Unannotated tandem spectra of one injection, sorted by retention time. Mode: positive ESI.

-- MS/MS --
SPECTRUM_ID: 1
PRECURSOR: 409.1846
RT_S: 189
m/z          RA [%]
-------------------------
86.0989      5
122.0606     4
164.1080     16
168.1027     10
194.1183     9
212.1297     9
230.1419     25
231.1423     7
258.1342     4
323.1975     22
324.2016     4
325.2085     4
409.1844     100

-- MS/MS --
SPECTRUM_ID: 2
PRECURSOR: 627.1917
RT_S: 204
m/z          RA [%]
-------------------------
85.0310      9
129.0557     16
137.0589     16
149.0258     6
153.0204     46
193.0505     7
195.0312     28
219.0295     5
245.0824     11
273.0763     69
274.0773     15
301.0714     41
302.0718     6
315.0868     8
319.0825     93
320.0875     19
343.0835     6
542.0113     13
560.0186     6
622.0303     5
624.0328     100
625.0394     12

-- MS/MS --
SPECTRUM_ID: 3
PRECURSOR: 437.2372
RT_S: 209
m/z          RA [%]
-------------------------
86.0986      3
164.1069     11
168.1050     5
194.1168     5
196.1363     4
212.1284     8
220.0960     5
230.1398     31
273.1141     3
279.1675     5
357.1819     16
387.2053     4
405.2037     14
437.2369     100

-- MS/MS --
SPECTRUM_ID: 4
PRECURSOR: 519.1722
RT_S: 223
m/z          RA [%]
-------------------------
89.0623      3
109.0719     3
133.0878     4
162.0550     5
166.0739     5
170.0956     5
196.0723     12
212.1033     3
224.1032     6
241.1305     21
253.1270     3
283.1424     6
319.1398     4
331.1401     26
332.0524     19
332.1447     5
333.0546     6
347.0768     100
348.0819     23
349.1528     6
367.1583     4

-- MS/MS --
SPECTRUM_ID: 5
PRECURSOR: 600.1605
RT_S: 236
m/z          RA [%]
-------------------------
85.0308      22
153.0208     43
273.0778     88
274.0808     21
287.0549     21
289.0689     13
295.0569     27
301.0505     11
313.0445     10
319.0797     11
331.1002     100
332.1073     12
337.0445     15
347.0428     18
365.0541     13
389.0542     13
446.1077     24
457.1082     20
483.1107     40

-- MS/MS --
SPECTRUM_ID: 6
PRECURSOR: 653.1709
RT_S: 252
m/z          RA [%]
-------------------------
97.0312      5
127.0396     25
137.0592     17
145.0510     15
151.0401     59
163.0679     6
175.0757     31
271.2082     7
326.1811     6
347.0765     50
348.0775     13
381.0746     5
423.0836     6
451.2759     6
488.2264     6
560.2535     6
569.2529     29
569.7574     17
570.2629     8
650.2783     100
650.7807     77
651.2845     37

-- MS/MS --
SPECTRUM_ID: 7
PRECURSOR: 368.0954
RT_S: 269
m/z          RA [%]
-------------------------
98.9778      8
116.9877     4
124.9933     9
135.0446     100
136.0479     8
143.0014     8
158.9977     16
161.0144     3
177.0081     10
185.0125     10
201.0074     11
203.0233     6
219.0187     16
237.0294     11
363.0595     4

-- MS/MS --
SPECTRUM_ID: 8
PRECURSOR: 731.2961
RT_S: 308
m/z          RA [%]
-------------------------
107.0866     7
131.0039     9
145.0287     8
177.0554     100
178.0596     9
219.0157     6
279.0342     7
305.1052     12
489.2514     36
490.2564     13
523.1107     36
524.1150     9
560.2399     30
560.7390     26
561.2343     6
561.7443     8
583.1328     8
601.1443     11
622.0311     15
635.3130     16
685.1649     9
731.2965     15

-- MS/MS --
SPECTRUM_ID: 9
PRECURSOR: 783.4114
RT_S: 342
m/z          RA [%]
-------------------------
107.0856     1
129.0554     1
274.0802     1
377.0790     1
391.1875     1
391.6961     1
493.1534     1
507.2630     1
627.2830     1
637.3541     2
638.3560     1
653.3240     1
654.3251     1
780.4022     1
780.9123     1
781.3982     1
783.4132     100

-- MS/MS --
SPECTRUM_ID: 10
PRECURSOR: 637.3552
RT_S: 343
m/z          RA [%]
-------------------------
347.0956     4
491.3035     3
622.0275     3
637.3567     100

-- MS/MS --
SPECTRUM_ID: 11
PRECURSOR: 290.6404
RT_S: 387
m/z          RA [%]
-------------------------
86.0985      23
98.9851      7
104.1092     23
112.9942     13
125.0011     72
136.9311     19
151.0193     8
154.9451     14
162.9491     25
165.0237     7
166.0645     11
172.9520     14
180.9573     25
181.0267     19
184.0740     100
198.9683     26
210.9711     7
216.9794     29
228.9792     9
240.1014     34
241.0257     6
241.0747     8

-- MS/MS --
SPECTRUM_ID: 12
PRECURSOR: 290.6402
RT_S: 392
m/z          RA [%]
-------------------------
79.0558      8
86.0980      14
104.1086     63
105.1105     9
112.9925     29
118.9241     12
125.0020     33
131.0027     17
136.9322     24
139.0345     9
154.9418     25
162.9477     38
166.0652     11
172.9531     10
180.9592     29
184.0742     100
190.9634     9
198.9692     40
210.9671     17
216.9793     24
228.9777     11
240.1027     9

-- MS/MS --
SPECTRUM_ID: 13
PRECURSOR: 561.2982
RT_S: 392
m/z          RA [%]
-------------------------
86.0983      5
104.1079     38
146.9834     17
184.0746     7
341.1781     9
359.2544     5
381.2404     3
477.1729     7
505.2332     100
506.2367     19
524.3144     8
561.2991     5

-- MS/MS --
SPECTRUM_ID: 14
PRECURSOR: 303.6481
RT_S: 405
m/z          RA [%]
-------------------------
86.0978      16
104.1086     28
112.9915     12
118.9212     15
125.0013     58
131.0026     7
136.9329     25
139.0315     11
154.9424     17
162.9479     24
166.0633     13
172.9513     11
180.9576     29
181.0265     16
184.0746     100
191.0387     7
198.9685     22
210.9702     11
216.9794     16
228.9790     8
240.1013     38
267.0931     7

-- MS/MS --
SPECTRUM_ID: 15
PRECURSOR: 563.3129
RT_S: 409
m/z          RA [%]
-------------------------
86.0985      4
104.1085     21
125.0011     7
184.0744     100
258.1110     3
550.3308     5

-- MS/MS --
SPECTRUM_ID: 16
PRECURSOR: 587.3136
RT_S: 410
m/z          RA [%]
-------------------------
86.0984      5
104.1084     42
146.9829     16
184.0742     9
240.1016     4
367.1953     12
368.2015     3
385.2743     7
407.2577     3
487.2213     3
503.1892     8
504.1903     3
531.2488     100
532.2523     19
550.3302     10
551.3322     4
557.7760     3
587.3130     6

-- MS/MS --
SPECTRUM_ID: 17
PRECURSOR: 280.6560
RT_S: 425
m/z          RA [%]
-------------------------
67.0571      12
79.0570      9
81.0721      13
86.0985      13
95.0879      13
104.1081     23
112.9896     11
118.9227     20
125.0021     52
131.0017     14
136.9343     25
154.9425     27
162.9484     21
166.0615     12
172.9545     15
180.9590     20
181.0276     23
184.0744     100
196.9524     9
198.9688     22
216.9783     10
240.1026     25

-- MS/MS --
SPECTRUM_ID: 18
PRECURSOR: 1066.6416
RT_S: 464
m/z          RA [%]
-------------------------
152.0713     5
220.0366     12
250.0464     4
268.0587     3
390.1360     3
466.1326     10
488.1097     4
599.5038     5
601.5186     100
602.5240     41
603.5255     11
820.5476     16
821.5494     10
850.5510     4
868.5686     4
1030.6151    3
1048.6304    3
1063.6156    4
1066.6392    5

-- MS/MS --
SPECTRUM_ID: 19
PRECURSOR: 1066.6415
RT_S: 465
m/z          RA [%]
-------------------------
152.0715     4
220.0380     15
268.0593     3
390.1397     4
430.1129     4
448.1265     3
466.1314     11
488.1159     10
601.5191     100
602.5241     38
603.5217     9
820.5502     19
821.5483     10
850.5621     4
868.5711     3
1063.6091    4
1066.6449    8

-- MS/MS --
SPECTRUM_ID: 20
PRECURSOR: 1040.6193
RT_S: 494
m/z          RA [%]
-------------------------
152.0696     5
220.0373     17
250.0498     4
268.0582     5
448.1236     5
466.1331     8
575.5046     100
576.5090     45
577.5073     8
794.5349     21
795.5392     13
1040.6195    6

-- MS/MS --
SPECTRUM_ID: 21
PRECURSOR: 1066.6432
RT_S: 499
m/z          RA [%]
-------------------------
152.0713     7
220.0376     15
250.0470     4
350.1455     4
430.1100     4
466.1317     9
488.1170     4
599.5023     5
601.5205     100
602.5225     36
603.5259     5
820.5490     17
821.5532     11
822.5701     3
1062.6022    3
1066.6442    9

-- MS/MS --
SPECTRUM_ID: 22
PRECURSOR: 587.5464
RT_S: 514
m/z          RA [%]
-------------------------
558.0143     3
587.5498     100

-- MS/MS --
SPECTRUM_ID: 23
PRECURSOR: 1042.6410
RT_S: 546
m/z          RA [%]
-------------------------
152.0705     8
220.0372     15
250.0461     4
268.0623     4
430.1154     5
448.1211     4
466.1356     6
575.5045     22
576.5073     10
577.5191     100
578.5213     34
579.5296     9
794.5336     4
796.5492     18
797.5438     8
1006.6208    4
1042.6401    6

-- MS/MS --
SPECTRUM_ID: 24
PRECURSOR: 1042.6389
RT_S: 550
m/z          RA [%]
-------------------------
152.0734     8
220.0369     15
239.2375     3
250.0482     5
268.0613     4
350.1474     4
430.1129     4
448.1261     6
466.1355     8
575.5040     11
576.5068     5
577.5198     100
578.5247     35
579.5284     8
796.5488     19
797.5485     10
844.5668     4
1042.6487    10

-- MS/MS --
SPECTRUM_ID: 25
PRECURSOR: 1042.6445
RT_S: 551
m/z          RA [%]
-------------------------
152.0735     7
220.0378     20
250.0499     4
430.1077     5
448.1213     5
466.1307     10
575.5050     14
576.5066     5
577.5192     100
578.5244     41
579.5286     11
794.5369     3
796.5524     16
797.5549     10
826.5584     4
1006.6173    3
1042.6456    8

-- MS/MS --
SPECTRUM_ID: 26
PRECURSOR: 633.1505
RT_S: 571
m/z          RA [%]
-------------------------
223.0658     8
224.0675     4
225.0602     6
285.0095     3
286.0151     3
287.0098     4
298.0811     2
299.0663     8
300.0617     6
301.0637     5
302.0598     2
343.0159     3
355.0688     13
356.0677     9
357.0686     14
358.0661     3
360.0324     3
361.0297     6
371.1051     2
373.0954     5
375.0820     2
633.1513     100

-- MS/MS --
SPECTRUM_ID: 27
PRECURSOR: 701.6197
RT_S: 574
m/z          RA [%]
-------------------------
105.0706     4
131.0867     4
184.0742     40
355.3009     9
356.3044     3
367.3003     3
384.3277     100
385.3307     31
386.3349     4
401.3547     45
402.3572     13
665.5980     30
666.6016     14
667.6051     3

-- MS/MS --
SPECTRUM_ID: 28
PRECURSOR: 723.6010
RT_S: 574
m/z          RA [%]
-------------------------
723.6014     100

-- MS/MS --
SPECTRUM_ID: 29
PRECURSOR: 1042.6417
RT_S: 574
m/z          RA [%]
-------------------------
152.0711     6
220.0388     15
250.0491     5
430.1144     3
448.1231     6
466.1325     9
575.5001     3
577.5192     100
578.5233     39
579.5268     8
796.5470     18
797.5524     9
826.5565     3
844.5692     3
1042.6422    8

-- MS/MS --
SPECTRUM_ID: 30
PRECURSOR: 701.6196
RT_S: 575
m/z          RA [%]
-------------------------
131.0861     4
184.0745     100
185.0758     4
355.3006     7
384.3283     56
385.3314     12
401.3535     18
402.3586     6
600.5066     7
665.5978     11
666.5984     6

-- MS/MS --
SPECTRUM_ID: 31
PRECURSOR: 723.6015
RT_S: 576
m/z          RA [%]
-------------------------
184.0693     2
542.4905     1
578.5153     2
579.5194     2
600.5059     2
622.4887     3
720.4656     1
723.6011     100

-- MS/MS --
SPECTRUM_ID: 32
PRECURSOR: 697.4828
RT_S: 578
m/z          RA [%]
-------------------------
95.0894      5
109.1042     5
163.1515     5
175.1525     5
184.0769     13
245.2269     6
263.2367     20
337.2762     17
384.3271     22
401.3473     8
417.2393     4
417.3540     6
597.4828     9
599.5034     100
600.5077     53
601.5172     13
665.5930     6
681.6063     6

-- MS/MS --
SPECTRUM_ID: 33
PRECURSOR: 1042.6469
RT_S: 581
m/z          RA [%]
-------------------------
152.0725     4
220.0381     18
250.0501     6
268.0596     4
430.1068     3
448.1237     6
466.1333     9
577.5206     100
578.5218     39
579.5236     10
796.5474     19
797.5541     9
826.5576     3
844.5720     3
1006.6138    3
1042.6428    8

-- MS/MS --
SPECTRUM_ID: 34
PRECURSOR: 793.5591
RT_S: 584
m/z          RA [%]
-------------------------
97.1020      3
146.9824     18
184.0740     100
185.0770     7
265.2527     3
339.2932     5
341.3125     4
352.2859     11
599.4993     3
605.5488     63
606.5550     38
607.5544     8
621.4874     13
622.4807     3
745.4749     14
746.4824     5
782.5720     15
783.5728     7

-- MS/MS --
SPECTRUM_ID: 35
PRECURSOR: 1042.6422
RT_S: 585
m/z          RA [%]
-------------------------
152.0707     4
220.0366     18
250.0487     6
448.1204     5
466.1349     11
575.5091     5
576.5123     4
577.5204     100
578.5222     39
579.5300     9
796.5455     16
797.5510     6
804.5516     4
826.5544     3
1042.6392    8

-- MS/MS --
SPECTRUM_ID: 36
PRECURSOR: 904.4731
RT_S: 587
m/z          RA [%]
-------------------------
288.9818     3
303.9895     7
305.9818     100
306.9818     22
599.5054     4
603.5339     32
604.5373     10
904.4811     56

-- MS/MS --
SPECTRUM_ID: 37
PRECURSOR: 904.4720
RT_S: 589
m/z          RA [%]
-------------------------
184.0745     5
303.9874     7
305.9815     100
306.9834     20
599.5124     4
601.5255     4
603.5368     32
604.5428     7
802.5399     3
904.4760     57

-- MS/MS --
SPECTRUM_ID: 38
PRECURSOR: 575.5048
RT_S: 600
m/z          RA [%]
-------------------------
109.1019     11
123.1192     5
135.1150     5
263.2383     8
572.0410     5
573.4969     100
575.5027     52

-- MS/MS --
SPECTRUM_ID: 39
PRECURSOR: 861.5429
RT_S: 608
m/z          RA [%]
-------------------------
123.1190     3
263.2396     4
265.2526     6
283.0205     65
284.0226     9
575.5058     5
576.5022     7
577.5146     4
598.4915     3
601.5199     100
602.5229     41
603.5256     9
605.5510     7
857.5199     5
858.5222     13
859.5230     5
859.5847     10

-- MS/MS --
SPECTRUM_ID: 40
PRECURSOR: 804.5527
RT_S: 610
m/z          RA [%]
-------------------------
146.9829     78
184.0748     39
185.0788     4
263.2378     4
465.2385     5
599.5089     23
600.5081     13
621.4879     68
622.4878     31
623.4927     7
633.5072     21
634.5087     16
745.4775     61
746.4814     34
747.4833     7
804.5503     100

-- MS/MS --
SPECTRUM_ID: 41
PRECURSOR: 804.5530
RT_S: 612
m/z          RA [%]
-------------------------
86.0982      11
146.9829     88
164.9930     9
184.0753     42
577.5176     5
599.5067     27
600.5090     12
621.4122     7
621.4888     91
622.4929     38
633.5112     31
634.5125     10
745.4761     64
746.4796     39
747.4789     9
804.5502     100

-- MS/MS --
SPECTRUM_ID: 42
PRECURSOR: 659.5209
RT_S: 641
m/z          RA [%]
-------------------------
211.2038     3
355.2894     9
377.2642     6
381.2989     3
409.3303     6
431.3182     6
495.2639     5
549.4861     7
550.4971     5
571.4655     5
659.5220     100

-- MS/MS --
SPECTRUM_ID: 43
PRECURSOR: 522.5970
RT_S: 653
m/z          RA [%]
-------------------------
298.3437     5
522.5980     100

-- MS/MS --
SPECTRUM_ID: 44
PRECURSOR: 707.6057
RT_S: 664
m/z          RA [%]
-------------------------
409.3292     3
601.5221     3
705.5784     6
707.6061     100

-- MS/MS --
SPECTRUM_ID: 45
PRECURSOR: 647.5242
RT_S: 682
m/z          RA [%]
-------------------------
341.3077     11
369.3002     13
405.2872     9
537.4940     9
645.5453     100
647.5262     71

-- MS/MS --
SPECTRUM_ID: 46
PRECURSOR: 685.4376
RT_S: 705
m/z          RA [%]
-------------------------
685.2802     1
685.3251     1
685.4370     100

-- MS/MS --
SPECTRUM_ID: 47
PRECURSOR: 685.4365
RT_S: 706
m/z          RA [%]
-------------------------
685.4364     100

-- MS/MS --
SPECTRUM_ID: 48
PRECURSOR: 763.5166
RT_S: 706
m/z          RA [%]
-------------------------
101.0728     100
102.0751     8
184.0732     4
761.6209     3

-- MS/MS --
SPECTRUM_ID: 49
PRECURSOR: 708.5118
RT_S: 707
m/z          RA [%]
-------------------------
439.1984     12
440.2066     8
495.2687     57
496.2670     24
551.3297     85
552.3294     28
553.3383     12
607.3933     100
608.3989     43
609.3882     4
663.4543     82
664.4585     37
665.4540     9
708.5085     5

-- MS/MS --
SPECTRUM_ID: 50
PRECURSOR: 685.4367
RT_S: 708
m/z          RA [%]
-------------------------
685.4366     100

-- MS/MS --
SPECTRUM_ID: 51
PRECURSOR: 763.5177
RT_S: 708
m/z          RA [%]
-------------------------
98.0737      3
101.0729     100
102.0749     5
184.0740     7
761.6219     4

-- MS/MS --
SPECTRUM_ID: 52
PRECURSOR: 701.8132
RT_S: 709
m/z          RA [%]
-------------------------
601.5208     6
602.5255     6
699.5524     8
701.8119     100

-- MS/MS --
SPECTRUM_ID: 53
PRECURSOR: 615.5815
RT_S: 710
m/z          RA [%]
-------------------------
613.3177     2
615.5812     100

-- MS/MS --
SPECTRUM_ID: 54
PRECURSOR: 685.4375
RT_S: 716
m/z          RA [%]
-------------------------
685.4372     100

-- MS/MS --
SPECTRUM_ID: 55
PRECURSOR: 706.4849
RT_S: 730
m/z          RA [%]
-------------------------
123.0437     5
495.2684     6
607.3932     5
663.4540     5
706.4858     100

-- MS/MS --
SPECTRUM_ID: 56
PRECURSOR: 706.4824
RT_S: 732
m/z          RA [%]
-------------------------
706.1506     76
706.4833     100
706.8178     62

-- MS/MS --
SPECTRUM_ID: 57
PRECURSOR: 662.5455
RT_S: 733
m/z          RA [%]
-------------------------
99.0826      7
311.2957     10
355.2826     7
383.3181     28
384.3198     11
405.2974     8
411.3475     16
433.3320     10
434.3360     8
523.4741     23
545.4489     11
546.4625     7
607.4089     8
662.5432     100

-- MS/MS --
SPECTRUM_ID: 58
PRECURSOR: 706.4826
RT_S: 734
m/z          RA [%]
-------------------------
706.1505     100
706.4836     97
706.8201     65

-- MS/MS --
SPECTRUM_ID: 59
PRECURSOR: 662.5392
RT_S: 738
m/z          RA [%]
-------------------------
99.0825      20
311.2984     9
383.3166     32
405.2969     13
411.3525     28
433.3304     9
495.2645     9
523.4752     31
545.4553     15
551.3282     10
659.5703     9
662.5454     100

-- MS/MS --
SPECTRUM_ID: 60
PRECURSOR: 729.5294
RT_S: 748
m/z          RA [%]
-------------------------
383.3118     9
551.5067     5
573.4897     7
661.5395     100
662.5466     48
663.5384     5
685.4421     17
686.4440     8
725.8300     21
726.1691     16
726.4994     9

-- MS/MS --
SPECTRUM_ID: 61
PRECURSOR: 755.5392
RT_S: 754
m/z          RA [%]
-------------------------
184.0729     7
383.3233     8
577.5296     9
578.5341     7
599.4998     7
687.5539     100
688.5565     43
689.5619     10

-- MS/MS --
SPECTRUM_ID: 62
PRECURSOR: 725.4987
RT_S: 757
m/z          RA [%]
-------------------------
685.4400     57
686.4379     26
687.4303     8
725.4932     100

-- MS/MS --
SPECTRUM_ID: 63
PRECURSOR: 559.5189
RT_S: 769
m/z          RA [%]
-------------------------
557.3983     5
559.5184     100

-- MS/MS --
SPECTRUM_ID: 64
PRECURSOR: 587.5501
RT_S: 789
m/z          RA [%]
-------------------------
284.8117     4
587.5489     100

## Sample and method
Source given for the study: food metagenome
Mass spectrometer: maXis
Preparation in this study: Standard ethanol extraction of food; C18 reversed-phase UHPLC; Bruker maXis Impact qTOF, positive polarity LC-MS/MS.
This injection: method: C18 UHPLC, positive mode, maXis Impact; extract: ethanol; material: spicy raw tuna with sesame oil
Project: GFOP - Food - plate25 complex mixed
